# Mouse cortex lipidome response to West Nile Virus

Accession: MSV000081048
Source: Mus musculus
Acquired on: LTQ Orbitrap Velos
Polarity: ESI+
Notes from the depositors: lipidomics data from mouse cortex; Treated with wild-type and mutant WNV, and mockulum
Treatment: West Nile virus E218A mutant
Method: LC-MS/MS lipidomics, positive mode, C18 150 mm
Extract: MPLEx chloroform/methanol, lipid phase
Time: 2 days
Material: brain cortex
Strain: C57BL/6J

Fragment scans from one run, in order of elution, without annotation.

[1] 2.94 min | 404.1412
[183.033, 7.00]  [229.955, 6.24]  [250.121, 12.67]  [268.071, 42.04]  [269.203, 11.56]  [279.106, 30.32]  [314.778, 7.87]  [323.143, 7.30]
[327.095, 6.93]  [341.153, 70.90]  [342.407, 10.57]  [348.043, 11.35]  [359.069, 33.96]  [368.087, 7.06]  [372.346, 9.02]  [376.274, 6.53]
[386.118, 100.00]  [387.187, 51.90]

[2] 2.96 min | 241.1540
[113.032, 19.95]  [114.094, 45.92]  [127.146, 12.31]  [156.990, 39.87]  [179.157, 25.44]  [183.138, 14.95]  [185.034, 5.47]  [187.184, 18.42]
[195.231, 100.00]  [197.082, 23.06]  [205.249, 35.40]  [223.220, 95.65]  [224.079, 48.78]

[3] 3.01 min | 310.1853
[213.133, 3.51]  [264.020, 4.71]  [265.073, 100.00]  [275.217, 2.79]  [292.232, 11.23]  [293.276, 13.31]

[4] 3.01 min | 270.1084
[136.062, 100.00]  [137.065, 31.69]  [138.068, 13.22]  [270.109, 83.45]

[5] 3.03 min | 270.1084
[135.971, 100.00]  [136.959, 51.03]  [137.983, 24.78]  [252.156, 3.65]  [253.219, 3.00]

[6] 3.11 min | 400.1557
[131.981, 18.98]  [199.165, 9.89]  [218.074, 7.48]  [227.205, 6.02]  [268.148, 9.91]  [282.175, 5.46]  [299.133, 11.04]  [300.115, 18.71]
[319.339, 6.13]  [337.177, 34.99]  [338.397, 4.89]  [355.064, 100.00]  [355.873, 6.66]  [368.287, 8.92]  [381.455, 16.14]  [382.217, 92.58]
[383.203, 14.06]  [391.404, 29.71]

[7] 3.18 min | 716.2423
[268.081, 70.75]  [279.139, 11.40]  [369.319, 8.56]  [505.259, 12.59]  [517.427, 31.81]  [548.377, 6.73]  [563.320, 13.40]  [569.307, 7.82]
[615.324, 6.72]  [653.056, 12.27]  [656.480, 7.27]  [671.527, 19.40]  [681.469, 9.50]  [683.672, 7.02]  [697.611, 14.09]  [698.511, 41.50]
[699.578, 100.00]  [707.965, 15.21]

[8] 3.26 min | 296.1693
[102.104, 4.69]  [198.156, 3.57]  [233.178, 28.59]  [234.180, 3.71]  [251.170, 7.22]  [261.131, 3.21]  [278.129, 27.25]  [279.276, 100.00]

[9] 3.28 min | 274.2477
[139.057, 65.01]  [142.070, 100.00]  [143.073, 3.28]  [160.081, 2.32]  [196.112, 7.94]  [201.047, 2.23]

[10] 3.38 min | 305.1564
[129.143, 5.80]  [137.116, 9.05]  [140.935, 14.58]  [156.061, 11.94]  [172.939, 9.39]  [174.127, 51.86]  [191.054, 6.46]  [204.885, 12.04]
[220.956, 5.38]  [222.085, 11.66]  [223.001, 57.96]  [231.172, 8.45]  [239.126, 6.91]  [245.137, 18.79]  [257.231, 4.89]  [259.092, 10.30]
[287.120, 100.00]  [288.031, 35.96]

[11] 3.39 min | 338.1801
[109.980, 6.12]  [144.927, 32.52]  [174.050, 100.00]  [176.041, 10.44]  [191.041, 13.18]  [192.013, 18.08]  [221.111, 20.98]  [222.199, 5.83]
[246.073, 5.90]  [258.791, 6.13]  [275.964, 6.53]  [303.302, 6.31]

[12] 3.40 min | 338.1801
[158.836, 46.17]  [196.150, 37.44]  [197.999, 21.80]  [210.071, 25.00]  [218.956, 37.30]  [221.066, 36.14]  [223.085, 20.05]  [256.046, 83.65]
[256.995, 100.00]  [263.086, 32.37]  [280.103, 14.46]  [294.275, 37.56]  [295.239, 94.71]  [296.198, 23.64]  [306.131, 45.38]  [320.146, 62.48]
[321.126, 36.71]  [325.023, 15.23]

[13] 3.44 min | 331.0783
[176.974, 7.72]  [185.121, 25.98]  [226.835, 15.59]  [231.052, 11.61]  [246.125, 7.51]  [249.079, 26.17]  [251.003, 7.45]  [252.852, 92.33]
[255.053, 37.60]  [256.016, 9.69]  [267.068, 7.24]  [271.068, 100.00]  [281.163, 11.25]  [289.073, 12.12]  [299.110, 42.33]  [313.034, 54.39]
[314.203, 20.24]  [331.078, 8.89]

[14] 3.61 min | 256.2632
[88.097, 3.42]  [99.977, 4.02]  [113.102, 2.55]  [127.120, 2.91]  [130.109, 4.24]  [136.141, 3.54]  [156.022, 2.07]  [159.025, 3.66]
[163.852, 3.34]  [177.111, 2.11]  [196.162, 4.44]  [197.036, 2.33]  [214.107, 4.14]  [221.139, 11.58]  [238.198, 100.00]  [239.169, 49.10]

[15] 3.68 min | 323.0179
[137.058, 4.79]  [147.095, 7.35]  [169.080, 4.86]  [183.059, 6.63]  [210.969, 47.24]  [217.132, 6.25]  [219.242, 6.92]  [221.752, 7.26]
[225.102, 11.84]  [236.842, 5.08]  [249.195, 11.93]  [257.841, 15.71]  [259.130, 8.46]  [265.308, 4.68]  [277.211, 9.86]  [278.761, 14.94]
[287.040, 12.22]  [305.170, 100.00]

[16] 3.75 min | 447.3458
[85.085, 16.54]  [99.056, 17.47]  [141.101, 55.57]  [240.012, 3.27]  [288.285, 3.70]  [289.084, 100.00]  [300.947, 4.10]  [307.143, 51.37]
[308.021, 3.63]  [314.084, 5.71]  [329.187, 3.35]  [343.044, 3.93]  [384.907, 4.23]  [389.229, 6.21]  [415.038, 5.36]  [429.090, 21.94]
[430.419, 26.86]  [431.123, 44.48]

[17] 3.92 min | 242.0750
[179.082, 2.93]  [196.011, 2.38]  [197.010, 9.97]  [206.972, 7.79]  [223.015, 13.28]  [224.009, 100.00]  [225.008, 21.90]

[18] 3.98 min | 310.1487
[159.109, 8.84]  [170.117, 3.13]  [195.105, 4.46]  [217.119, 3.94]  [221.262, 6.51]  [223.184, 7.86]  [233.145, 11.85]  [247.130, 16.66]
[252.095, 3.03]  [257.228, 4.00]  [265.174, 23.17]  [266.218, 4.58]  [274.297, 6.61]  [275.101, 30.20]  [278.283, 4.40]  [291.328, 4.68]
[292.159, 80.96]  [293.078, 100.00]

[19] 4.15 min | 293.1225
[101.001, 6.92]  [102.103, 10.75]  [123.102, 6.05]  [136.897, 66.85]  [161.087, 6.09]  [165.974, 6.26]  [193.083, 100.00]  [202.056, 26.15]
[217.031, 8.14]  [222.126, 11.15]  [234.129, 9.32]  [237.009, 6.69]  [240.142, 6.41]  [247.111, 10.92]  [248.908, 15.91]  [258.176, 12.95]
[275.101, 85.01]  [276.088, 52.78]

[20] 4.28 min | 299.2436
[106.065, 41.90]  [106.136, 18.87]  [106.864, 21.81]  [120.877, 22.02]  [132.046, 22.00]  [166.957, 29.51]  [174.835, 18.36]  [176.173, 21.87]
[184.071, 19.52]  [203.139, 19.11]  [214.007, 41.25]  [215.143, 34.24]  [223.145, 19.69]  [239.179, 28.11]  [267.175, 96.87]  [276.151, 18.64]
[281.189, 100.00]  [295.999, 20.66]

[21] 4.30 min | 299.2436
[148.041, 3.48]  [151.128, 3.74]  [171.108, 14.18]  [183.146, 4.61]  [199.095, 16.33]  [217.061, 5.73]  [228.113, 3.91]  [235.083, 5.31]
[236.174, 3.72]  [239.197, 16.35]  [241.172, 100.00]  [253.201, 9.12]  [257.075, 3.86]  [264.302, 7.46]  [267.216, 48.27]  [271.222, 5.77]
[281.203, 77.64]  [282.249, 22.99]

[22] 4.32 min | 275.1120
[123.008, 26.88]  [159.045, 74.22]  [160.012, 100.00]  [175.131, 6.44]  [176.002, 12.35]  [187.174, 3.39]  [204.088, 2.64]  [206.020, 2.49]
[221.119, 6.49]  [230.024, 10.79]  [233.050, 2.79]  [234.159, 3.50]  [240.193, 3.06]  [241.237, 30.32]  [244.078, 4.45]  [258.043, 61.13]
[259.223, 90.72]  [259.896, 2.47]

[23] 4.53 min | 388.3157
[139.080, 3.17]  [220.090, 2.86]  [221.154, 14.86]  [239.260, 3.37]  [253.209, 5.49]  [285.003, 4.80]  [303.111, 12.14]  [325.207, 14.50]
[327.278, 3.20]  [330.282, 100.00]  [343.221, 18.97]  [346.190, 3.96]  [350.238, 12.27]  [352.248, 15.54]  [353.314, 5.06]  [356.269, 5.26]
[370.270, 33.89]  [371.272, 27.03]

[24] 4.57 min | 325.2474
[206.186, 2.54]  [255.150, 9.75]  [262.156, 3.84]  [265.128, 3.44]  [272.156, 21.56]  [273.163, 17.54]  [289.271, 3.27]  [290.223, 100.00]
[291.240, 7.86]  [293.313, 2.76]  [307.203, 57.57]  [308.162, 82.23]  [309.093, 2.39]

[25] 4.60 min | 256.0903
[196.188, 2.58]  [196.995, 4.82]  [206.054, 2.52]  [207.008, 11.54]  [211.027, 22.81]  [220.123, 5.71]  [224.052, 3.57]  [225.003, 23.66]
[237.057, 25.00]  [238.052, 100.00]  [239.086, 9.79]

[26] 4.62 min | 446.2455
[221.083, 63.58]  [222.129, 8.05]  [259.157, 9.75]  [265.304, 8.51]  [292.262, 22.27]  [300.192, 6.30]  [310.276, 8.86]  [355.245, 6.27]
[358.276, 15.00]  [365.175, 12.54]  [383.146, 17.68]  [386.092, 11.91]  [401.100, 12.37]  [410.120, 7.31]  [414.332, 14.94]  [428.086, 100.00]
[429.115, 56.43]  [430.021, 80.25]

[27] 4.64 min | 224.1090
[135.167, 7.04]  [158.048, 8.23]  [163.009, 5.25]  [165.100, 13.49]  [166.086, 11.23]  [178.066, 23.79]  [189.110, 11.66]  [206.103, 83.97]
[207.218, 100.00]

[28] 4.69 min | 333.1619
[152.994, 12.85]  [201.030, 9.02]  [205.085, 7.39]  [221.084, 43.48]  [221.878, 12.75]  [235.246, 7.38]  [254.920, 13.00]  [265.105, 12.87]
[269.059, 9.05]  [273.141, 9.98]  [287.904, 13.47]  [288.979, 9.20]  [290.277, 40.09]  [291.094, 19.22]  [297.193, 9.82]  [301.156, 11.55]
[315.241, 100.00]  [317.284, 14.51]

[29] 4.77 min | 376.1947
[172.182, 18.76]  [173.106, 15.52]  [206.166, 5.42]  [222.096, 5.23]  [235.045, 100.00]  [246.026, 9.89]  [259.157, 5.30]  [265.174, 5.41]
[278.218, 7.69]  [290.952, 5.92]  [293.168, 6.56]  [295.196, 24.95]  [313.152, 12.84]  [315.755, 5.69]  [331.171, 9.83]  [358.169, 47.39]
[359.165, 18.99]  [376.193, 25.73]

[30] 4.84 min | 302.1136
[102.955, 61.27]  [105.939, 53.35]  [123.147, 61.47]  [159.080, 100.00]  [162.855, 81.90]  [203.787, 59.61]  [214.818, 71.26]  [284.165, 88.15]
[293.277, 61.22]

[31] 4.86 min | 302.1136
[128.939, 9.47]  [220.940, 12.81]  [227.267, 9.53]  [229.200, 20.91]  [230.157, 6.25]  [239.022, 16.05]  [241.170, 23.78]  [243.018, 26.22]
[246.046, 14.04]  [256.102, 10.81]  [257.069, 42.24]  [266.113, 28.44]  [267.218, 15.33]  [270.309, 11.02]  [274.130, 11.93]  [283.154, 17.46]
[284.182, 63.77]  [285.103, 100.00]

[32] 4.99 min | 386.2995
[92.877, 6.64]  [106.866, 10.10]  [116.927, 6.74]  [195.796, 7.60]  [216.191, 7.47]  [283.732, 8.07]  [332.216, 7.71]  [340.144, 17.33]
[348.215, 8.80]  [350.229, 100.00]  [368.338, 11.07]

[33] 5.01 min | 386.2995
[221.031, 8.06]  [228.126, 10.75]  [242.302, 6.53]  [250.236, 9.52]  [292.283, 7.70]  [300.962, 19.48]  [305.217, 8.60]  [310.374, 9.18]
[323.260, 24.04]  [325.999, 14.93]  [328.200, 31.37]  [341.156, 72.22]  [348.172, 12.34]  [350.251, 60.06]  [354.336, 6.98]  [367.165, 6.39]
[368.264, 100.00]  [369.241, 44.82]

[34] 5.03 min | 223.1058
[90.101, 3.81]  [107.091, 2.94]  [111.025, 5.46]  [120.935, 5.55]  [152.020, 2.99]  [165.152, 6.73]  [167.163, 5.70]  [176.996, 73.00]
[179.008, 16.28]  [181.193, 11.47]  [187.200, 13.28]  [190.937, 8.26]  [192.013, 3.24]  [195.113, 27.42]  [205.083, 100.00]  [206.039, 37.21]
[206.968, 31.08]  [208.856, 3.43]

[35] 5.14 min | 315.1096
[143.175, 12.98]  [176.136, 19.78]  [184.081, 17.41]  [186.132, 12.87]  [187.141, 15.53]  [201.158, 14.58]  [216.071, 70.36]  [218.054, 9.25]
[238.155, 8.51]  [239.040, 16.17]  [241.162, 18.82]  [245.168, 11.20]  [252.922, 9.51]  [254.932, 8.59]  [269.211, 24.37]  [271.260, 12.54]
[297.172, 100.00]  [298.180, 20.69]

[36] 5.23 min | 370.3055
[123.882, 15.01]  [128.953, 20.29]  [133.839, 11.74]  [144.942, 14.47]  [195.038, 17.17]  [206.995, 13.59]  [209.153, 32.86]  [260.085, 12.35]
[328.081, 100.00]

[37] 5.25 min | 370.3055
[211.240, 6.46]  [238.089, 5.86]  [241.068, 10.88]  [242.069, 7.82]  [285.064, 9.31]  [307.144, 35.84]  [310.120, 19.52]  [311.134, 11.45]
[312.107, 15.77]  [324.051, 6.24]  [325.090, 100.00]  [327.101, 6.29]  [328.057, 19.38]  [334.345, 16.54]  [335.212, 13.48]  [338.233, 23.52]
[352.169, 88.18]  [353.231, 39.60]

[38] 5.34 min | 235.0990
[125.084, 2.77]  [135.148, 2.56]  [140.032, 21.37]  [147.044, 4.29]  [151.084, 2.54]  [151.948, 49.15]  [165.203, 3.45]  [170.126, 17.91]
[175.156, 8.01]  [177.159, 2.73]  [179.125, 6.08]  [189.134, 31.91]  [199.142, 9.82]  [203.931, 9.43]  [206.088, 100.00]  [207.111, 9.65]
[217.128, 41.58]  [218.169, 15.59]

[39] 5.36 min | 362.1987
[157.048, 7.50]  [159.063, 7.08]  [170.196, 2.50]  [206.069, 10.80]  [223.210, 5.28]  [279.074, 96.58]  [344.210, 4.16]  [345.161, 100.00]

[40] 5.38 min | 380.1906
[194.091, 5.63]  [224.119, 4.62]  [236.027, 6.00]  [244.124, 4.59]  [247.258, 4.46]  [267.141, 9.29]  [281.319, 10.30]  [289.240, 4.88]
[293.055, 7.59]  [303.224, 6.66]  [306.061, 4.39]  [317.238, 7.79]  [333.343, 6.68]  [344.388, 8.76]  [345.214, 8.65]  [348.268, 9.05]
[362.132, 100.00]  [363.174, 35.74]

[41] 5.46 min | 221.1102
[85.115, 9.48]  [105.083, 11.43]  [121.100, 12.03]  [125.068, 12.03]  [129.000, 4.10]  [132.931, 10.70]  [137.176, 8.92]  [139.007, 9.80]
[143.120, 14.97]  [163.189, 7.67]  [165.037, 25.42]  [171.197, 18.05]  [173.095, 7.17]  [179.129, 16.81]  [185.135, 9.52]  [193.056, 70.65]
[203.019, 100.00]  [204.118, 31.88]

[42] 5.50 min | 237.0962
[83.104, 5.85]  [96.113, 19.56]  [142.033, 10.50]  [149.056, 7.09]  [153.132, 5.79]  [154.011, 21.02]  [154.934, 6.23]  [170.205, 6.77]
[177.004, 6.11]  [179.111, 6.26]  [181.215, 5.95]  [194.941, 100.00]  [201.123, 6.80]  [207.006, 10.71]  [208.136, 43.16]  [209.141, 8.37]
[219.120, 61.23]  [220.085, 10.06]

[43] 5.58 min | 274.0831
[151.048, 4.25]  [197.081, 4.12]  [218.188, 2.63]  [239.144, 13.65]  [242.200, 3.34]  [245.078, 5.49]  [255.157, 3.69]  [256.081, 25.44]
[257.136, 100.00]

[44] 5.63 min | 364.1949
[157.153, 9.00]  [186.991, 8.02]  [207.986, 8.03]  [234.192, 3.58]  [247.096, 3.28]  [248.123, 9.36]  [249.130, 3.29]  [280.241, 6.86]
[281.088, 76.76]  [292.272, 3.51]  [301.278, 20.13]  [317.306, 3.35]  [319.046, 17.24]  [329.228, 3.38]  [332.235, 6.50]  [346.173, 38.38]
[347.164, 100.00]  [364.190, 13.05]

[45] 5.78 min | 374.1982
[128.870, 7.97]  [132.962, 14.70]  [160.070, 7.78]  [203.967, 11.25]  [205.956, 13.44]  [221.023, 16.74]  [224.089, 13.38]  [247.111, 12.61]
[286.331, 9.93]  [307.105, 13.53]  [311.168, 7.83]  [329.240, 28.97]  [338.179, 8.10]  [339.180, 8.43]  [344.279, 12.66]  [346.159, 9.38]
[356.220, 81.31]  [357.203, 100.00]

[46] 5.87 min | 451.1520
[223.171, 4.73]  [264.986, 4.91]  [266.081, 3.92]  [280.175, 5.23]  [366.003, 8.27]  [387.299, 7.03]  [388.276, 11.34]  [392.277, 4.34]
[393.357, 14.21]  [395.052, 12.36]  [405.453, 4.90]  [407.085, 4.13]  [415.267, 7.34]  [416.294, 3.87]  [433.167, 100.00]  [434.108, 19.65]
[434.725, 4.38]  [442.268, 8.04]

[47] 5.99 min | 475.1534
[224.049, 17.91]  [227.185, 9.78]  [249.158, 11.18]  [252.107, 23.71]  [321.141, 62.84]  [327.284, 8.33]  [331.028, 9.77]  [335.265, 22.51]
[351.179, 11.12]  [376.170, 9.91]  [389.941, 15.06]  [415.214, 12.02]  [417.183, 19.18]  [430.169, 9.49]  [439.428, 14.56]  [457.291, 100.00]
[458.155, 21.84]  [466.214, 9.12]

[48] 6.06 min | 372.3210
[129.050, 16.89]  [147.043, 16.85]  [148.081, 15.71]  [221.081, 11.44]  [242.182, 15.59]  [259.140, 42.07]  [260.145, 70.80]  [277.288, 19.80]
[295.218, 44.34]  [296.173, 38.84]  [309.104, 29.93]  [314.309, 12.73]  [327.099, 67.63]  [334.227, 50.29]  [336.324, 12.79]  [354.209, 100.00]
[355.254, 53.86]  [356.120, 65.28]

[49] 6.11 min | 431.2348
[208.871, 9.61]  [210.944, 4.61]  [221.030, 10.99]  [318.852, 43.53]  [319.912, 3.03]  [320.883, 100.00]  [413.155, 11.87]  [414.245, 2.27]

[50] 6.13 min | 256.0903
[179.019, 6.74]  [181.030, 3.15]  [200.036, 22.35]  [201.012, 4.77]  [208.975, 41.53]  [237.059, 3.71]  [238.000, 100.00]

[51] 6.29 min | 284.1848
[115.141, 12.99]  [134.126, 10.88]  [135.876, 15.30]  [152.959, 10.38]  [154.182, 13.33]  [164.008, 24.03]  [196.089, 16.16]  [214.260, 9.27]
[223.973, 12.28]  [238.219, 31.85]  [239.144, 38.15]  [242.270, 39.69]  [247.082, 33.84]  [248.227, 80.58]  [249.148, 25.47]  [265.280, 14.26]
[266.179, 75.25]  [267.207, 100.00]

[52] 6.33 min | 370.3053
[128.953, 5.41]  [129.096, 2.05]  [137.852, 2.44]  [146.114, 2.15]  [164.800, 2.14]  [195.036, 7.65]  [272.247, 2.37]  [316.224, 3.16]
[319.149, 2.46]  [328.081, 18.09]  [334.234, 100.00]  [353.242, 10.95]

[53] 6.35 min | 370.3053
[156.015, 2.06]  [225.202, 2.44]  [241.230, 2.71]  [282.091, 2.07]  [294.184, 11.13]  [299.210, 2.76]  [306.196, 2.01]  [307.205, 3.11]
[312.131, 7.70]  [317.295, 4.24]  [325.262, 9.68]  [328.071, 3.42]  [334.186, 100.00]  [335.205, 2.32]  [338.327, 2.91]  [352.146, 21.47]
[353.211, 25.02]  [354.217, 2.33]

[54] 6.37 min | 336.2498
[161.019, 7.33]  [169.980, 16.16]  [181.054, 11.50]  [183.085, 7.28]  [195.068, 4.20]  [222.819, 7.43]  [249.084, 81.60]  [252.053, 4.43]
[264.155, 12.53]  [273.199, 5.86]  [285.181, 11.42]  [290.314, 6.26]  [291.227, 38.28]  [291.942, 12.64]  [301.130, 21.02]  [304.317, 27.72]
[318.162, 100.00]  [319.109, 28.49]

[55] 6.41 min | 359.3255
[185.095, 60.99]  [210.192, 56.93]  [211.136, 32.50]  [275.195, 4.71]  [277.231, 4.80]  [292.238, 5.59]  [293.211, 35.30]  [294.196, 37.82]
[296.283, 22.36]  [299.068, 6.73]  [311.221, 35.79]  [312.145, 18.73]  [314.126, 5.05]  [323.268, 8.15]  [324.232, 6.70]  [331.059, 46.56]
[341.182, 79.49]  [342.196, 100.00]

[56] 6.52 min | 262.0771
[121.101, 0.82]  [135.116, 0.90]  [176.023, 0.84]  [178.020, 34.89]  [196.031, 3.85]  [243.209, 0.89]  [244.169, 2.57]  [244.214, 1.38]
[262.078, 100.00]

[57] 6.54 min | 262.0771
[135.143, 2.72]  [163.039, 4.75]  [175.068, 2.21]  [177.035, 5.21]  [177.939, 100.00]  [188.205, 2.45]  [203.833, 2.37]  [231.069, 2.04]
[243.193, 13.83]  [244.264, 28.30]  [245.109, 18.75]

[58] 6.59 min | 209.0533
[126.915, 31.40]  [140.880, 3.06]  [165.020, 7.63]  [166.980, 4.89]  [181.042, 100.00]  [181.855, 3.30]  [191.104, 14.01]

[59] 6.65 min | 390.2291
[168.088, 4.27]  [170.115, 3.97]  [185.068, 4.27]  [187.142, 4.34]  [206.004, 9.61]  [251.242, 3.85]  [307.113, 64.45]  [332.045, 2.78]
[352.102, 3.47]  [358.192, 2.62]  [372.207, 18.05]  [373.173, 100.00]  [374.170, 3.53]

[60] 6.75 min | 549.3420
[238.054, 100.00]  [240.003, 35.50]  [292.287, 7.90]  [347.218, 11.10]  [369.381, 8.22]  [378.319, 36.55]  [432.511, 9.11]  [444.331, 13.27]
[459.124, 9.95]  [461.109, 10.03]  [486.311, 11.33]  [490.949, 37.89]  [504.508, 16.89]  [513.075, 18.30]  [514.058, 13.72]  [517.334, 10.69]
[531.200, 73.83]  [532.294, 31.25]
